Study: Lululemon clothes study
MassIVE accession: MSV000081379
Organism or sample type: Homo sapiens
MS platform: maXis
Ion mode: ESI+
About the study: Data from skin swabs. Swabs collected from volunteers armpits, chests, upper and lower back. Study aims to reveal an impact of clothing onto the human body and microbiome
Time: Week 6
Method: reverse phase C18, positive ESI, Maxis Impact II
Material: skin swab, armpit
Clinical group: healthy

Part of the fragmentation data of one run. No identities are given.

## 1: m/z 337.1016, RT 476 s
82.0330 <5> 313.8770 <9> 313.9123 <13> 337.1061 <100>

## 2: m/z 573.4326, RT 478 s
162.9091 <12> 175.1142 <9> 203.1309 <4> 232.9156 <7> 240.1096 <9> 309.8633 <6> 327.2894 <8> 333.0030 <5> 354.9543 <7> 371.1752 <5> 378.7487 <8> 386.2579 <6> 447.3070 <9> 456.2382 <7> 472.0997 <10> 476.7279 <10> 481.7676 <5> 525.7804 <8> 536.9815 <6> 539.4949 <9> 540.3463 <9> 541.7360 <5> 545.5807 <5> 552.5242 <5> 557.4644 <7> 558.0194 <7> 570.4603 <12> 573.4312 <100>

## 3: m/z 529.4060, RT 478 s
113.1248 <9> 175.0746 <14> 190.1664 <7> 210.9216 <8> 297.8253 <10> 344.8186 <8> 432.6786 <11> 485.3586 <5> 491.3791 <7> 509.4294 <7> 523.6592 <6> 527.3478 <7> 527.8647 <5> 529.4042 <100>

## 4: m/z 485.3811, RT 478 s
173.1485 <12> 233.1740 <11> 305.1732 <13> 368.2955 <14> 385.3035 <9> 386.3480 <13> 399.8033 <16> 423.0887 <11> 437.2389 <15> 483.2856 <9> 483.8286 <14> 485.3813 <100>

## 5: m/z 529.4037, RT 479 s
90.9759 <16> 111.1152 <12> 149.0248 <8> 175.1326 <11> 277.1337 <11> 446.9238 <3> 447.7156 <9> 485.3516 <18> 509.8520 <12> 529.4083 <100>

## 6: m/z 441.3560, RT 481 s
184.8900 <12> 267.1500 <10> 284.8110 <12> 295.2292 <7> 322.7941 <8> 346.7886 <9> 399.3453 <7> 423.1172 <9> 438.2553 <7> 441.3555 <100>

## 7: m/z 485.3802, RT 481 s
253.1341 <17> 254.7303 <5> 284.8110 <27> 356.3550 <30> 405.3491 <25> 485.3781 <100>

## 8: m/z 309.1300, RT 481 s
153.1665 <14> 162.9090 <5> 180.0795 <12> 184.8975 <14> 200.8580 <16> 209.1839 <14> 211.2252 <11> 249.1953 <11> 251.1640 <14> 270.2839 <6> 276.8816 <11> 309.1306 <100>

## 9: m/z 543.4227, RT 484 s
90.0741 <14> 102.0668 <16> 140.9614 <6> 177.1124 <16> 233.0649 <14> 252.1185 <15> 284.8150 <8> 291.8792 <19> 297.3139 <14> 305.0207 <11> 311.2114 <15> 318.1531 <13> 326.3719 <3> 331.1563 <9> 332.0738 <9> 334.3312 <20> 334.7683 <13> 341.3445 <19> 359.7812 <6> 386.7754 <6> 421.8246 <12> 509.7404 <10> 528.7536 <11> 543.4280 <100>

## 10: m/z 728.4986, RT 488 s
89.0598 <55> 125.1408 <69> 131.0684 <45> 133.0847 <59> 177.1123 <67> 205.0565 <51> 221.1327 <51> 227.1372 <63> 265.1644 <47> 377.2155 <49> 393.2078 <51> 400.7067 <53> 444.3037 <45> 455.3230 <53> 469.3506 <49> 486.3583 <65> 530.3509 <59> 569.3323 <49> 583.4363 <59> 595.3246 <57> 676.9382 <51> 687.5024 <51> 697.4752 <49> 719.4826 <57> 720.0067 <57> 720.4985 <69> 725.5269 <47> 728.4954 <100>

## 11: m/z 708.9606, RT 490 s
85.1020 <10> 175.1010 <9> 177.1095 <10> 178.1207 <12> 265.1197 <13> 276.1499 <12> 297.3135 <10> 306.2771 <10> 309.8108 <10> 359.2747 <8> 377.1963 <9> 472.3378 <10> 475.3029 <11> 509.3036 <9> 523.2447 <9> 571.0885 <8> 595.3505 <14> 625.9081 <10> 642.9573 <9> 668.3506 <10> 670.0558 <9> 691.0962 <10> 705.9896 <19> 706.5027 <18> 706.5393 <11> 706.9918 <10> 707.0125 <12> 708.9658 <100>

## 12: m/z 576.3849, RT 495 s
83.0896 <6> 89.0602 <6> 99.1069 <6> 117.0947 <7> 133.0874 <7> 134.0842 <6> 177.1118 <15> 179.1377 <6> 199.0899 <5> 203.1227 <5> 243.1437 <8> 261.1339 <7> 276.1504 <7> 283.1742 <6> 297.3105 <5> 299.6812 <7> 306.1243 <6> 358.2531 <5> 406.3289 <6> 420.2474 <11> 438.1605 <5> 514.3731 <7> 518.4008 <6> 565.3896 <10> 568.0381 <6> 573.9007 <13> 576.3834 <100>

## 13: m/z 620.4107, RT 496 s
133.0850 <8> 177.1227 <11> 208.9133 <8> 239.1477 <9> 258.9080 <8> 261.1302 <7> 265.1618 <9> 283.1533 <8> 287.1382 <11> 298.7264 <8> 343.0753 <12> 358.2109 <9> 377.2116 <9> 411.2969 <13> 422.2371 <8> 437.2222 <10> 439.2316 <8> 455.3368 <10> 461.2713 <7> 523.0031 <9> 554.3560 <9> 599.6876 <9> 609.3777 <12> 609.9530 <11> 611.2422 <8> 617.3924 <8> 617.9171 <8> 620.4116 <100>

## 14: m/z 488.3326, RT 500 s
89.0618 <7> 133.0850 <7> 177.1124 <18> 183.1793 <8> 199.0896 <7> 217.0975 <11> 219.1181 <7> 243.0531 <8> 261.1301 <8> 276.1531 <12> 283.1800 <8> 336.2523 <8> 351.2009 <7> 381.2798 <6> 456.3230 <8> 477.8331 <8> 478.3292 <14> 481.2629 <8> 485.8330 <10> 486.3417 <8> 488.3295 <100>

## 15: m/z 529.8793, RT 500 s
85.1037 <84> 89.0603 <49> 117.0926 <63> 134.0885 <88> 171.1131 <56> 175.1009 <65> 185.0547 <100> 211.9494 <70> 218.9294 <40> 222.0907 <67> 229.0806 <42> 239.1446 <56> 267.0199 <37> 342.7101 <86> 342.7691 <72> 379.3418 <37> 380.7977 <56> 386.4182 <53> 446.6920 <60> 449.1872 <63> 469.3773 <40> 485.2005 <30> 501.3706 <65> 507.2784 <30> 508.2118 <37> 518.9982 <40> 527.3796 <79>

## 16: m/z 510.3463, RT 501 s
86.1044 <15> 89.0489 <17> 101.0613 <18> 117.0925 <20> 133.0878 <23> 166.0611 <16> 177.1177 <12> 188.1016 <23> 199.0927 <15> 223.9529 <17> 229.9500 <10> 276.1503 <16> 289.1671 <9> 299.0643 <13> 308.8831 <15> 347.1640 <16> 349.1818 <11> 358.2756 <17> 437.2355 <11> 467.6886 <16> 481.2603 <14> 499.3581 <13> 499.8710 <19> 500.3777 <23> 507.8627 <17> 508.3685 <19> 508.5900 <11> 510.3479 <100>

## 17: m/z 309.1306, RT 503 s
83.0841 <8> 173.1514 <10> 201.8616 <6> 229.1414 <9> 262.8712 <8> 290.8899 <3> 306.2635 <7> 309.1292 <100>

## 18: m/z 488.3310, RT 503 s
89.0620 <44> 133.0829 <43> 134.0865 <26> 190.8951 <14> 243.1684 <29> 298.3105 <31> 327.2971 <18> 347.7505 <19> 351.1978 <25> 354.8085 <23> 356.2993 <31> 376.8874 <21> 420.2227 <24> 421.2521 <35> 437.2229 <31> 471.3521 <25> 488.3353 <100>

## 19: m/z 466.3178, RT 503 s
83.0878 <15> 133.0807 <11> 140.0384 <16> 204.9660 <8> 267.1115 <20> 283.1638 <10> 285.8106 <15> 297.0667 <24> 346.7893 <8> 364.3359 <22> 377.2112 <12> 390.6899 <12> 421.3625 <9> 428.7652 <24> 437.1813 <19> 456.3154 <12> 462.7959 <10> 463.3573 <14> 466.3215 <100>

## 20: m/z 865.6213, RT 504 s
81.0310 <6> 99.0788 <5> 115.0731 <6> 175.1327 <10> 192.1568 <4> 210.1036 <3> 233.1754 <4> 253.1402 <3> 360.3167 <4> 363.0170 <3> 389.1984 <3> 396.0843 <4> 425.1716 <4> 447.2831 <5> 495.2442 <4> 507.2824 <7> 543.5027 <3> 580.6502 <8> 600.4332 <4> 722.5051 <4> 773.5438 <4> 803.6520 <4> 835.5665 <3> 854.6594 <5> 862.6688 <5> 862.7360 <3> 863.6254 <4> 865.6230 <100>

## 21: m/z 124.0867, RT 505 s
123.0930 <23> 124.0873 <100>

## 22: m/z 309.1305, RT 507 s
118.1180 <2> 165.1636 <14> 196.1192 <9> 230.1941 <8> 242.8667 <9> 250.1077 <12> 263.2194 <11> 263.2517 <8> 309.1303 <100>

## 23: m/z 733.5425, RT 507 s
102.0947 <8> 191.9030 <4> 233.1768 <6> 243.1803 <10> 301.7178 <4> 407.3039 <7> 421.2920 <6> 505.3468 <6> 533.3277 <4> 599.1313 <7> 685.0827 <5> 688.7363 <8> 689.8447 <6> 693.5529 <2> 696.6612 <4> 699.4656 <7> 701.4000 <3> 717.4771 <5> 725.7100 <3> 729.5294 <8> 729.5939 <4> 730.1750 <8> 730.5410 <8> 730.6163 <8> 731.5258 <8> 733.5431 <100>

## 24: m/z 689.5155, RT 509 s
81.0365 <7> 87.0474 <7> 180.8713 <7> 185.8872 <9> 234.1785 <9> 255.1500 <8> 279.7920 <3> 281.0893 <9> 284.8219 <6> 302.8223 <5> 310.0279 <9> 329.2267 <8> 445.1654 <9> 503.3165 <5> 522.1333 <9> 543.3777 <6> 582.9034 <5> 592.7386 <5> 625.4592 <5> 644.7810 <5> 662.8834 <8> 666.9041 <3> 685.5626 <4> 686.4910 <8> 686.7989 <7> 687.1329 <8> 687.5052 <20> 689.5175 <100>

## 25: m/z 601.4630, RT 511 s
241.1599 <9> 295.1677 <9> 346.7998 <12> 349.2853 <10> 397.8822 <12> 426.7792 <7> 437.2480 <12> 463.3180 <7> 469.2006 <13> 530.6685 <7> 535.1324 <12> 537.1521 <9> 560.0581 <14> 581.4766 <11> 598.3862 <9> 598.8929 <5> 599.4421 <10> 599.5608 <9> 601.4650 <100>

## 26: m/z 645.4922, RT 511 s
101.0611 <11> 123.0381 <13> 154.9982 <11> 184.8868 <20> 242.8421 <11> 284.8010 <18> 335.1614 <12> 359.0066 <8> 363.1199 <8> 369.7798 <7> 461.2798 <13> 540.6981 <10> 575.4702 <8> 577.4114 <8> 577.5837 <5> 587.5334 <4> 600.6926 <9> 640.7069 <8> 641.4229 <6> 642.5257 <13> 643.4763 <9> 645.4866 <100>

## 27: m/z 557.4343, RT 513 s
87.0586 <4> 115.0776 <16> 121.1063 <14> 161.0209 <23> 175.1353 <19> 176.9214 <13> 233.1770 <9> 261.1463 <13> 284.8166 <12> 291.2088 <5> 327.1994 <20> 342.8246 <15> 344.7558 <13> 372.2156 <10> 385.3817 <8> 386.7552 <8> 388.9711 <9> 406.6936 <7> 437.2181 <9> 517.0902 <13> 518.6764 <12> 541.3976 <8> 555.3834 <7> 555.4538 <12> 557.4376 <100>

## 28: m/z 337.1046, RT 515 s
155.1348 <10> 177.9959 <17> 337.1051 <100>

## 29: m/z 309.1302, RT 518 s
117.0923 <12> 231.0895 <13> 268.3167 <10> 309.1310 <100>

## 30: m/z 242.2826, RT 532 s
130.8479 <13> 242.2835 <100>

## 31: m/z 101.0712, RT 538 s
98.0078 <25> 101.0699 <100>

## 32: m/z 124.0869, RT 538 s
112.7886 <7> 124.0862 <100>

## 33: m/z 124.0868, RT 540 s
123.0916 <28> 123.1200 <5> 124.0363 <7> 124.0878 <100> 124.1163 <12> 124.1319 <6>

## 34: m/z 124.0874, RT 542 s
92.0637 <4> 124.0873 <100>

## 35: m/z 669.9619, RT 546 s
81.0329 <8> 99.0842 <9> 101.0992 <7> 115.1146 <13> 117.0925 <28> 139.0784 <8> 185.1334 <8> 214.1705 <10> 233.1760 <8> 243.1713 <7> 272.2042 <8> 286.8179 <7> 317.8864 <8> 389.2581 <7> 409.2601 <8> 487.3144 <11> 561.7045 <8> 621.4153 <14> 648.8032 <10> 658.4768 <7> 665.9384 <11> 666.4409 <8> 666.7043 <10> 666.7815 <7> 667.0055 <11> 667.1055 <10> 667.9956 <7> 669.9658 <100>

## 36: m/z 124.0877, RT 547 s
107.9555 <4> 124.0869 <100>

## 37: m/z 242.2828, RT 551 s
185.0716 <20> 242.2842 <100>

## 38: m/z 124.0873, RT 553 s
123.0915 <24> 123.1189 <14> 123.9655 <8> 124.0387 <16> 124.0871 <100> 124.1068 <17>

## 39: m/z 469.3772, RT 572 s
133.0879 <37> 258.8866 <19> 287.1732 <22> 300.9794 <13> 342.7706 <27> 351.0009 <20> 402.9648 <21> 469.3786 <100>

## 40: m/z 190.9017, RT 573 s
107.9643 <100> 190.9004 <89>

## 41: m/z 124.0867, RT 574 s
83.0607 <7> 124.0867 <100>

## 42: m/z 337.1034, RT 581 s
150.9349 <9> 196.0866 <10> 335.2209 <6> 337.1043 <100>

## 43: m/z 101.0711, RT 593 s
100.1089 <6> 100.5677 <6> 101.0704 <100> 101.1136 <16>

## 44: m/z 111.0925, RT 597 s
110.0685 <15> 111.0506 <6> 111.0934 <100>

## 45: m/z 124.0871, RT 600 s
82.0237 <26> 84.9605 <20> 87.9490 <15> 88.9548 <20> 89.9625 <27> 90.1042 <11> 93.9554 <14> 100.0327 <23> 105.0088 <23> 106.9647 <13> 124.0851 <100>
